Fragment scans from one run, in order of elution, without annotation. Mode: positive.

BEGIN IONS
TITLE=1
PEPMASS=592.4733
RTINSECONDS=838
164.921 43
172.075 53
184.889 44
202.121 66
292.137 49
511.290 46
548.405 107
576.443 436
577.446 108
589.403 88
589.553 84
590.389 53
590.476 199
592.470 999
END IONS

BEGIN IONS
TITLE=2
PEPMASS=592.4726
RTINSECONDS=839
123.046 42
202.122 141
217.140 37
219.848 49
300.281 35
548.403 104
563.435 37
576.448 348
577.449 207
589.400 38
589.451 53
589.562 34
590.468 185
592.471 999
END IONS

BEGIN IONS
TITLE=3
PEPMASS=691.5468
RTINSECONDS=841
215.835 11
373.222 15
390.273 10
453.170 9
499.369 16
553.445 11
620.430 13
626.011 9
648.113 11
664.484 9
688.376 12
688.573 11
689.579 16
691.548 999
END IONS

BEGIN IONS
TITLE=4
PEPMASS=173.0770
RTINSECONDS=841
130.060 150
173.076 999
END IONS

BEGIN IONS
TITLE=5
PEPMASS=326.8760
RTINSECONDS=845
90.977 999
116.957 87
151.983 84
158.962 639
165.113 109
190.898 381
235.895 87
239.981 84
243.882 160
251.903 84
261.897 265
279.901 185
284.043 105
284.923 102
END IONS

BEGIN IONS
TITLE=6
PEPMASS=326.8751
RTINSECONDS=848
90.977 999
108.985 65
158.963 704
190.015 105
191.902 87
192.875 62
251.918 192
252.907 74
261.895 223
263.886 121
279.904 189
280.994 81
282.896 65
284.908 105
END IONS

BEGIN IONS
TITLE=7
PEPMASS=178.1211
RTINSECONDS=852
119.048 343
137.096 55
161.098 80
178.120 999
END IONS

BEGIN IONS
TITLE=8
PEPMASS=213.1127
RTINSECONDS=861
130.089 158
170.191 57
213.109 999
END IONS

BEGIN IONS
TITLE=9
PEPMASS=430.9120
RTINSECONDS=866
80.950 78
90.978 245
119.957 87
158.963 344
160.975 81
162.050 78
226.915 81
226.950 999
252.879 65
266.171 71
362.935 90
371.157 71
409.301 71
420.689 155
END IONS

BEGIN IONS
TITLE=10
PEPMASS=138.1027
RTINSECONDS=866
137.081 111
137.105 192
138.103 999
END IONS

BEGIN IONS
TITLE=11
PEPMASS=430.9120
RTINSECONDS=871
90.977 153
158.943 41
158.963 279
184.890 105
226.951 999
227.956 62
231.029 72
252.878 50
290.221 46
294.929 75
374.005 41
428.300 105
429.288 67
429.411 48
END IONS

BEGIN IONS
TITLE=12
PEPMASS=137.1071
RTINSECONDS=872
136.022 96
136.081 137
137.065 92
137.107 999
END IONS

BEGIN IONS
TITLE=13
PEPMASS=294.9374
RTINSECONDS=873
90.977 679
91.976 79
108.983 73
158.963 563
159.965 68
162.053 55
225.278 51
226.904 60
226.950 999
227.949 62
228.950 68
252.987 55
254.131 51
293.179 55
END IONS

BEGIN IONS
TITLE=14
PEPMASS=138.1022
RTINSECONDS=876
109.072 53
138.102 999
END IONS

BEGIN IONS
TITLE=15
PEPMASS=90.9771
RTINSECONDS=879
88.005 999
90.977 168
END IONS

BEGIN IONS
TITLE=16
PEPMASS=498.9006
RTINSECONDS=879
149.128 123
158.964 291
184.074 114
185.889 118
218.916 173
226.946 999
227.937 145
243.133 127
294.934 141
378.790 168
404.671 123
476.749 123
492.790 118
495.992 127
END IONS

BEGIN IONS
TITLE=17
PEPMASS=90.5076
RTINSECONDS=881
79.000 208
84.947 27
88.006 999
88.119 31
89.005 107
END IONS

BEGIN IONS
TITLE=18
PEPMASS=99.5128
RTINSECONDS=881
79.001 33
83.001 27
87.005 39
88.005 336
89.002 18
89.998 20
92.949 34
96.007 23
97.010 999
97.135 24
97.999 67
END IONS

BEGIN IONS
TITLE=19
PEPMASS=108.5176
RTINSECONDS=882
78.004 113
85.007 75
85.914 78
87.005 244
88.004 93
89.010 63
89.954 88
95.010 81
96.008 196
97.011 224
98.014 999
99.010 93
105.033 93
106.016 70
END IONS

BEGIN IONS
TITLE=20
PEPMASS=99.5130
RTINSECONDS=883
77.999 87
79.000 52
79.019 35
79.998 25
83.998 27
87.005 800
88.005 400
90.007 24
90.947 52
92.948 62
96.010 818
97.011 999
98.008 124
END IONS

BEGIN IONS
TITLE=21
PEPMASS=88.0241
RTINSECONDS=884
77.002 168
77.958 153
78.000 109
86.007 999
END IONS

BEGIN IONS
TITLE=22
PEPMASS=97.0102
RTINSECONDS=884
82.997 139
86.007 476
87.005 999
95.012 157
97.010 148
END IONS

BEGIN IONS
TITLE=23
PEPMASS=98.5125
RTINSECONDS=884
77.005 19
78.001 89
82.998 16
86.007 58
87.005 999
88.006 104
90.010 17
90.951 28
95.013 79
95.956 27
96.010 861
97.010 132
END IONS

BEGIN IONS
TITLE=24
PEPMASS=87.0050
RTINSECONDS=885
78.000 260
85.004 350
87.005 999
END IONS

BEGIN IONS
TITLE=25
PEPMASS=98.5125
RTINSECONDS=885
77.005 12
78.000 132
79.018 12
86.007 52
87.005 999
87.061 12
88.006 73
88.956 17
90.948 69
95.013 163
96.010 892
97.009 33
END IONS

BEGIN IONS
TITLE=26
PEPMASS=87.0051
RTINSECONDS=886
77.002 306
87.005 999
END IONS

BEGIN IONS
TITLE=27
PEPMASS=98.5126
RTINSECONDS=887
77.003 17
78.000 59
82.997 36
86.007 68
86.973 13
87.005 999
88.005 30
88.955 14
89.004 13
90.948 56
91.963 12
95.013 64
96.010 810
97.012 21
END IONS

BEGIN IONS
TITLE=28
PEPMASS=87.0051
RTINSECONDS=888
77.003 234
84.016 250
87.005 999
END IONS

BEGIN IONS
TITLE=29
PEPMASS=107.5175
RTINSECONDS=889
77.006 87
78.000 32
84.017 46
86.007 999
87.005 352
93.024 208
95.011 294
96.009 320
97.952 196
98.016 185
102.944 32
104.014 113
END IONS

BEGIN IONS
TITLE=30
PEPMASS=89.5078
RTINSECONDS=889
78.001 70
86.008 109
87.005 999
88.006 11
END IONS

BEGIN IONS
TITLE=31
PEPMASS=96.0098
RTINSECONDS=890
82.003 434
86.008 999
93.014 376
94.012 739
END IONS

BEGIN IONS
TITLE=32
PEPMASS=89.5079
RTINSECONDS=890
78.000 85
86.007 114
87.005 999
88.005 15
END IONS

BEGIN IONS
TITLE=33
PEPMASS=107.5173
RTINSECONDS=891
75.013 232
77.006 242
86.007 999
86.114 190
87.003 180
89.967 98
90.939 108
93.020 453
95.013 623
95.132 57
96.007 113
98.014 129
99.017 185
104.018 139
END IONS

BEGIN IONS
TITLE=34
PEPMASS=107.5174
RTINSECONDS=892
77.003 372
84.016 176
86.007 999
87.010 86
93.022 286
94.015 110
95.012 866
95.032 133
96.009 137
98.948 78
100.021 114
END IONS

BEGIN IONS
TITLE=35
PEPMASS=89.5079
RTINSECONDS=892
77.999 75
86.008 120
87.005 999
END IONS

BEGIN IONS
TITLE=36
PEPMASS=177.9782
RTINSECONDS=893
111.968 508
114.975 596
115.981 789
119.047 999
125.980 648
126.977 491
129.950 596
131.003 701
131.977 859
149.011 876
152.966 736
155.973 841
158.964 701
174.977 754
END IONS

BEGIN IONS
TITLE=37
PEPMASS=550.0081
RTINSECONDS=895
115.960 66
122.060 29
133.969 103
321.929 27
453.950 32
482.976 30
502.267 34
525.996 97
526.991 999
527.490 233
527.987 29
536.995 51
538.502 107
538.986 30
END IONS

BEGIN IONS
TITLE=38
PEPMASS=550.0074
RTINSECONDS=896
115.959 72
131.974 46
133.970 196
184.947 42
229.916 43
247.929 63
483.146 40
525.999 65
526.992 999
527.492 270
527.988 75
528.492 39
538.503 95
545.948 49
END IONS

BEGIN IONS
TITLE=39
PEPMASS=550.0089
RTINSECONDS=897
74.933 54
133.970 154
151.981 49
238.954 46
246.918 52
247.931 65
525.988 60
526.994 999
527.494 251
527.994 54
528.981 63
536.995 79
537.495 44
538.511 73
END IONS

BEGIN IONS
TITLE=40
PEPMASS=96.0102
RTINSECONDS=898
78.001 68
81.073 19
86.009 200
87.006 999
90.948 61
92.951 18
94.066 25
96.011 221
END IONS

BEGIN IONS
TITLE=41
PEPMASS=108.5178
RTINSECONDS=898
78.000 145
81.939 20
86.007 152
87.006 999
88.006 68
88.952 20
90.949 104
95.013 37
96.011 503
97.013 33
99.948 187
100.946 22
105.016 39
106.016 38
END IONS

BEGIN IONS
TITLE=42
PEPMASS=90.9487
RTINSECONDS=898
74.939 14
78.001 114
81.939 39
83.936 28
87.005 999
88.005 71
88.023 42
89.004 28
90.948 353
END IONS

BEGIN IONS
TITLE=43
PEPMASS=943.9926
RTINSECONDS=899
165.008 196
287.075 150
518.165 224
565.776 150
609.872 132
652.847 155
657.753 141
685.157 160
714.753 155
738.691 164
801.621 132
817.536 187
877.172 141
943.990 999
END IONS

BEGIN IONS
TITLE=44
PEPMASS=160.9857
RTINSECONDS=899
90.949 322
97.969 454
100.944 267
107.953 242
113.965 999
114.972 420
115.981 313
117.933 270
124.970 196
128.952 251
131.973 257
135.946 374
141.958 260
153.954 447
END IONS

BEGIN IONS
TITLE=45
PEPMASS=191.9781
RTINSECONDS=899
105.963 151
107.049 92
119.960 87
120.961 90
121.965 106
132.961 162
146.993 131
148.990 143
152.930 92
164.984 999
168.947 95
178.961 106
182.995 90
190.095 98
END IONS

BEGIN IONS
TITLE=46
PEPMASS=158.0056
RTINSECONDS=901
89.940 291
90.949 999
97.969 324
102.949 217
113.964 545
114.972 903
117.935 339
125.003 225
128.952 461
131.977 442
135.946 715
150.967 225
151.967 214
153.955 490
END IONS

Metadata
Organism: Mus musculus
MS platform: maXis
Preparation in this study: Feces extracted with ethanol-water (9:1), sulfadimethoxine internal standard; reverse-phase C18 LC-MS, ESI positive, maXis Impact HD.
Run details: extract: ethanol-water (9:1); material: feces; strain: C57Bl/6; method: reverse phase C18, ESI positive, maXis Impact HD; time: 2 months; treatment: normal chow diet; antibiotics: none
Project: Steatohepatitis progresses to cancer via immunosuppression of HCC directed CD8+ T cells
